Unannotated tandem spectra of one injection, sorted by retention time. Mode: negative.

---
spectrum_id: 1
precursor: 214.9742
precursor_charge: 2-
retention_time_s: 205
peak_mz: [239.576,218.946,207.705,195.006,194.987,167.008,166.992,128.995,125.872,116.995,96.959,74.461,60.631,59.256]
y: [167,406,189,393,999,187,852,304,177,234,171,154,214,168]

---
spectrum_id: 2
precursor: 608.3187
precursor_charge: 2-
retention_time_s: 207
peak_mz: [380.227,364.495,337.707,301.711,267.192,258.033,215.409,215.383,112.985,103.560,86.317,60.852,60.248]
y: [237,268,190,218,203,267,999,619,395,190,214,410,205]

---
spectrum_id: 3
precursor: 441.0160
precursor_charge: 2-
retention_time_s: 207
peak_mz: [441.016,217.337,212.520,159.077,96.959,63.452,60.692,52.431]
y: [999,150,72,58,90,50,101,57]

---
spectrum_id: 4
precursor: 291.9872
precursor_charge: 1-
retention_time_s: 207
peak_mz: [291.987,228.025,199.214,91.903,74.946]
y: [999,958,31,23,24]

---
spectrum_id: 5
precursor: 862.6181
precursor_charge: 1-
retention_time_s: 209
peak_mz: [737.520,213.014,97.949,77.027,75.918]
y: [557,999,538,463,501]

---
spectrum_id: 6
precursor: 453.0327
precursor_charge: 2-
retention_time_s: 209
peak_mz: [453.034,256.264,256.236,255.233,216.695,213.013,196.038,143.010,140.011,78.958]
y: [158,26,253,999,49,74,118,26,49,68]

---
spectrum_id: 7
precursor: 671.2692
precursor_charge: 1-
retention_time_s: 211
peak_mz: [302.192,283.942,251.796,190.855,60.986]
y: [884,518,551,506,999]

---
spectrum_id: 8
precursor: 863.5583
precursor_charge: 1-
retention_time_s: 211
peak_mz: [401.828,388.420,356.770,302.193,215.103,213.014,63.954,60.902]
y: [130,129,130,195,999,317,113,318]

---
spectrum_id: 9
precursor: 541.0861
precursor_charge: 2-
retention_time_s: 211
peak_mz: [497.097,481.311,480.377,480.308,256.236,255.233,224.069,215.104,213.014,144.982,78.958,60.902,60.899]
y: [114,26,26,130,157,999,93,136,136,21,53,31,29]

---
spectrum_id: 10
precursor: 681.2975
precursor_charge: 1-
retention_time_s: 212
peak_mz: [540.428,213.013,173.044,118.066,78.958]
y: [815,999,870,631,912]

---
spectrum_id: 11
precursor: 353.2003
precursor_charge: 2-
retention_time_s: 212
peak_mz: [371.841,353.200,342.999,332.980,266.985,264.990,262.868,216.522,216.497,179.723,100.843,100.180,97.077,96.959,90.854,72.985,60.740]
y: [42,999,48,68,43,53,43,127,108,38,38,41,41,360,37,45,56]

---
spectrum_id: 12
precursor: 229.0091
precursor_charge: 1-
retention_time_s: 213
peak_mz: [229.009]
y: [999]

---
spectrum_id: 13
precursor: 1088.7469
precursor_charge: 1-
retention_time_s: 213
peak_mz: [1088.745,932.628,893.621,752.973,706.180,390.475,330.370,303.826,302.187,297.280,289.092,249.795,197.128,186.124,155.082,143.118]
y: [469,396,699,346,599,345,336,327,454,338,360,310,999,547,422,588]

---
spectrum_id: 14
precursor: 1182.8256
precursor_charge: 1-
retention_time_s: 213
peak_mz: [507.054,438.678,217.180,155.082,123.900,118.066]
y: [313,314,999,370,286,286]

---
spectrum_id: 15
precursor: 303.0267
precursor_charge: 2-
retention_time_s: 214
peak_mz: [282.981,262.992,257.022,254.985,217.153,216.990,157.515,104.993,103.032,90.816,84.347,79.956,72.580,66.515,64.710,60.699]
y: [301,105,999,138,344,276,88,100,109,98,95,127,92,97,120,132]

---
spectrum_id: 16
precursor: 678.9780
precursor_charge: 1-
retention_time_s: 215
peak_mz: [338.339,249.816,217.049,166.992,122.048,120.061,56.027]
y: [211,180,865,999,200,195,171]

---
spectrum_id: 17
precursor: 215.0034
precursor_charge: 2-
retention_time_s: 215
peak_mz: [232.794,197.119,194.988,186.898,166.992,131.485,128.995,125.873,122.893,116.995,96.959,60.987,57.224,57.203]
y: [172,221,999,811,774,158,340,581,682,233,219,372,172,167]

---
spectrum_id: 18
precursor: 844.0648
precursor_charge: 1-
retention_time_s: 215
peak_mz: [678.711,648.681,608.416,373.301,330.924,323.843,178.996,60.984]
y: [527,538,565,587,522,452,491,999]

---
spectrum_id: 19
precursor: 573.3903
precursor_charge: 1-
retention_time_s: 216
peak_mz: [513.366,288.291,215.241,162.105]
y: [180,872,999,120]

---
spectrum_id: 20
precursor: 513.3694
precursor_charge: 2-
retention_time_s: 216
peak_mz: [513.371,386.436,380.813,380.757,294.502,289.510,288.293,258.763,235.556,224.069,223.207,218.870,218.849,78.958,76.917,60.636,59.869]
y: [65,46,50,47,41,43,999,46,53,120,40,89,70,41,39,39,35]

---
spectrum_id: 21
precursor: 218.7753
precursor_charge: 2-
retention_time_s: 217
peak_mz: [231.636,198.998,198.982,178.992,170.987,154.992,135.074,96.600,87.985,60.635,57.487]
y: [274,999,968,870,565,543,269,282,246,382,233]

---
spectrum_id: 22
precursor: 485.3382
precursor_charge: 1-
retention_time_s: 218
peak_mz: [485.343,288.293,215.268,196.038,140.011,78.958]
y: [44,999,41,90,38,61]

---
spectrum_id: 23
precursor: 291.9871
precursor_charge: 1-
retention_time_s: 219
peak_mz: [291.987,228.025,218.962,111.853,69.949]
y: [999,982,23,29,23]

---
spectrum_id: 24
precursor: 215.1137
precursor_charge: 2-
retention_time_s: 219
peak_mz: [218.960,197.119,195.007,194.987,186.897,173.201,167.009,166.992,128.995,125.873,122.893,119.313,101.956,97.975,80.361,71.065,69.208,69.204,60.697,60.634]
y: [377,144,325,999,479,167,116,673,415,383,737,151,150,140,130,128,129,144,149,189]

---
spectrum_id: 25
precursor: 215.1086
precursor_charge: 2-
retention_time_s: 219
peak_mz: [218.951,195.007,194.987,186.897,166.992,157.862,155.895,128.995,125.872,122.893,116.995,61.327,60.633]
y: [282,199,999,555,426,119,130,194,399,584,143,109,165]

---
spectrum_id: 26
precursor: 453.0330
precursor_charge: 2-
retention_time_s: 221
peak_mz: [453.034,302.188,256.236,255.262,255.233,215.617,215.583,213.014,196.038,192.391,143.011,140.011,78.958,60.986]
y: [386,63,260,68,999,41,69,191,116,30,116,37,53,35]

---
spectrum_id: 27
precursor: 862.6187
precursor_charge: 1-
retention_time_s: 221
peak_mz: [329.831,309.365,213.013,84.933]
y: [506,587,999,549]

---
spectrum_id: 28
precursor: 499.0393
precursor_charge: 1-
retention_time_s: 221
peak_mz: [453.034,191.856,98.930]
y: [999,203,211]

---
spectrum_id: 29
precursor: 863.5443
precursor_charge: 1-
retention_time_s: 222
peak_mz: [630.036,218.954,213.014,201.026]
y: [310,898,999,325]

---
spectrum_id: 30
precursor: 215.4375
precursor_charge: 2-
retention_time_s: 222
peak_mz: [195.992,195.005,194.987,186.897,175.001,166.992,157.863,131.535,128.995,125.873,122.893,116.995,91.581,91.458,77.805,62.109,60.902,55.425,51.309]
y: [255,227,999,342,218,722,280,164,236,712,600,194,195,155,202,159,318,158,147]

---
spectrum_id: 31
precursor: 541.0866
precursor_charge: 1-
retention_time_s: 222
peak_mz: [497.097,344.223,302.237,256.238,255.233,215.133,215.097,215.056,213.014,78.958,60.988]
y: [999,123,261,120,478,139,390,143,749,131,166]

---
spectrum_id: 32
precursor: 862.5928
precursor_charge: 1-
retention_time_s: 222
peak_mz: [574.503,327.909,213.013,202.186,111.936,90.100,60.984]
y: [407,464,818,359,386,468,999]

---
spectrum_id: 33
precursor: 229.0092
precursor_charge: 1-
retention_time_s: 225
peak_mz: [229.009]
y: [999]

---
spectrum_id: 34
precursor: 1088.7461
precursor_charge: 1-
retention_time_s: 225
peak_mz: [893.637,737.542,668.349,370.860,359.154,319.157,302.189,284.234,197.130,183.113,180.034,155.082,143.118]
y: [394,309,317,354,341,360,732,311,999,327,350,569,339]

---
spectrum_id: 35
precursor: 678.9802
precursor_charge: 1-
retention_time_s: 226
peak_mz: [557.973,217.057,209.386,166.992,71.426,60.707,58.666,55.254,52.748]
y: [249,838,194,999,199,320,200,205,206]

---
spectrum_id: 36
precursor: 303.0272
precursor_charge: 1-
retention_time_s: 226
peak_mz: [282.982,262.995,257.022,254.986,222.815,217.175,217.151,216.989,137.122]
y: [399,153,999,197,107,203,277,273,123]

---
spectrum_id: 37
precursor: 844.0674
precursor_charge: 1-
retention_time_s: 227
peak_mz: [377.888,359.352,302.189,160.882,70.978,60.985,60.982]
y: [444,441,999,456,505,902,624]

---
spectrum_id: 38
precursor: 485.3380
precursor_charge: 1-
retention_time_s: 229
peak_mz: [431.050,288.293,196.038,96.959]
y: [24,999,109,34]

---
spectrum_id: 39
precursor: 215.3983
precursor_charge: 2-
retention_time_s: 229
peak_mz: [195.005,194.987,186.897,167.009,166.992,157.863,153.128,145.792,128.995,125.872,122.893,84.607,60.986,58.734,58.450,52.862]
y: [288,999,578,153,749,397,194,161,307,575,510,151,403,166,149,145]

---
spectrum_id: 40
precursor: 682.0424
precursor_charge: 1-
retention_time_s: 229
peak_mz: [682.043,453.035,415.170,281.244,233.253,60.982]
y: [878,999,388,429,363,703]

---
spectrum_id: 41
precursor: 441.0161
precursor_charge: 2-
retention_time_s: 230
peak_mz: [441.016,425.522,343.368,139.639,139.564,96.959,67.963,60.988,60.985,54.768]
y: [999,47,46,50,58,88,43,91,65,44]

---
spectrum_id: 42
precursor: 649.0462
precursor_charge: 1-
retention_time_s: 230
peak_mz: [649.044,435.018,426.070,302.187,270.237,264.824,116.880,60.985,60.981,60.957]
y: [999,310,162,222,144,141,165,292,201,130]

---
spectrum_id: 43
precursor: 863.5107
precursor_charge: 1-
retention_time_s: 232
peak_mz: [215.621,215.596,213.015,97.280,92.549,81.425,77.760,71.148,68.632,68.224,60.826,60.823]
y: [999,753,614,243,219,236,251,226,249,314,225,337]

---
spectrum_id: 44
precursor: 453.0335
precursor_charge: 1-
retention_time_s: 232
peak_mz: [453.034,302.193,255.233,239.012,215.056,213.014,143.010,72.075,60.915,54.903]
y: [999,98,202,95,639,448,248,77,202,76]

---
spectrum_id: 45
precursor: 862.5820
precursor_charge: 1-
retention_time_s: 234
peak_mz: [610.598,510.715,215.122,215.095,213.013,157.058,60.902]
y: [209,225,999,697,388,221,437]

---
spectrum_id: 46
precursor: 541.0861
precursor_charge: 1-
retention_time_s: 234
peak_mz: [517.522,497.095,450.043,302.195,255.232,247.292,215.110,213.014,60.900]
y: [122,999,132,170,119,120,692,754,182]

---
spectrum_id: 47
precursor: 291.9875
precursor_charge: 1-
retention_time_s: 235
peak_mz: [291.987,241.992,228.025,133.028,77.964,73.959]
y: [999,26,999,24,40,26]

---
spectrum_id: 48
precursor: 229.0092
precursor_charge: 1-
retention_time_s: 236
peak_mz: [229.009]
y: [999]

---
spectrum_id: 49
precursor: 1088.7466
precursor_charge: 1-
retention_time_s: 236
peak_mz: [1088.745,893.620,594.886,256.203,242.186,197.128,155.082,143.118,101.071]
y: [379,331,304,372,307,999,686,631,353]

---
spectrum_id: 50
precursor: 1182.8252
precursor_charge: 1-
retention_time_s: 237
peak_mz: [781.366,630.332,197.129,179.065]
y: [972,999,988,790]

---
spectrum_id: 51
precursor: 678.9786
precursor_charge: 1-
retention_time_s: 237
peak_mz: [526.370,336.231,310.148,217.062,172.866,166.992,58.905]
y: [190,207,213,647,216,999,188]

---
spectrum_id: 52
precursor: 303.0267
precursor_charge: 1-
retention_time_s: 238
peak_mz: [282.981,262.992,257.022,254.988,217.155,216.989,93.954,79.956]
y: [313,127,999,107,342,258,106,107]

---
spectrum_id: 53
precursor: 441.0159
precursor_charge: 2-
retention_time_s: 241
peak_mz: [441.017,263.074,220.125,215.685,211.071,192.031,96.959,60.810,50.615]
y: [999,58,51,326,52,50,77,64,59]

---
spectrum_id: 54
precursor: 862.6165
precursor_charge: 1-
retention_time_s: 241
peak_mz: [612.448,302.237,227.886,213.014,124.087,83.959,60.987,60.984]
y: [384,941,369,999,465,366,607,447]

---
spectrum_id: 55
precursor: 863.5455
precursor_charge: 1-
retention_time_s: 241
peak_mz: [706.874,272.503,215.330,215.304,213.014,210.563,104.592,104.434,76.809,76.115,60.863]
y: [215,208,999,602,764,186,217,206,191,204,366]

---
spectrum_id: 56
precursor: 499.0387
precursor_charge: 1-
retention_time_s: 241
peak_mz: [477.269,453.036,302.234,231.765,213.015]
y: [177,999,372,173,206]

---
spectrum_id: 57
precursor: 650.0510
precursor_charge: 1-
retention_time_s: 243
peak_mz: [650.045,639.010,584.523,506.117,372.178,212.159,161.000,60.986]
y: [958,506,549,562,508,483,528,999]

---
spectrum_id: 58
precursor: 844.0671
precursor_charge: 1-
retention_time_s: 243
peak_mz: [320.330,163.295,112.742,60.985]
y: [622,495,481,999]

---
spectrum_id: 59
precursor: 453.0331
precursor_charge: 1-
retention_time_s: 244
peak_mz: [453.035,218.971,218.951,213.014,143.010,72.977]
y: [999,113,146,587,287,78]

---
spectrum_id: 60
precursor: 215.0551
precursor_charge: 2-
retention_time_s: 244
peak_mz: [239.430,196.782,194.987,186.897,166.992,157.861,128.994,125.873,122.893,121.602,112.985,106.565,60.962,60.854,60.809,57.398,57.105]
y: [168,157,999,661,734,220,288,530,856,187,216,151,180,164,267,181,157]

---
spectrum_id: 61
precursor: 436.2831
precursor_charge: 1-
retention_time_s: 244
peak_mz: [436.282,239.237,221.037,218.965,196.037,140.011,131.071,78.958]
y: [999,351,251,515,694,839,230,979]

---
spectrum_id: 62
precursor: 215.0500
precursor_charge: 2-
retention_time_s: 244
peak_mz: [230.509,218.947,212.462,194.988,186.897,166.991,157.862,128.995,125.872,122.893,112.984,108.282,101.792,98.300,66.314,61.987,60.632,56.889]
y: [154,412,153,894,777,461,214,212,534,999,159,157,154,154,137,163,188,139]

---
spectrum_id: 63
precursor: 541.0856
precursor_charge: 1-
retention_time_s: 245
peak_mz: [497.096,374.418,215.118,215.089,213.014,136.160,82.963,60.900]
y: [999,119,443,453,792,110,91,230]

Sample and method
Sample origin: Mus musculus
MS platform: Thermo Q Exactive HF-X Orbitrap
Study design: Mice carrying the p53 K316P mutation, which shifts p53 toward the cytoplasm, show higher liver lipid levels. Liver lipidomics compared four wild type and four K316P mutant mice to probe the mechanism.
Preparation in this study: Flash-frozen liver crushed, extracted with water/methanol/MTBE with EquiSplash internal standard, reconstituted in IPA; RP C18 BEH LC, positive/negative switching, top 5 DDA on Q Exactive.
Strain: C57BL/6J
Extract: water/methanol/MTBE liquid-liquid partition
Genotype: p53 K316P mutant
Material: liver
Method: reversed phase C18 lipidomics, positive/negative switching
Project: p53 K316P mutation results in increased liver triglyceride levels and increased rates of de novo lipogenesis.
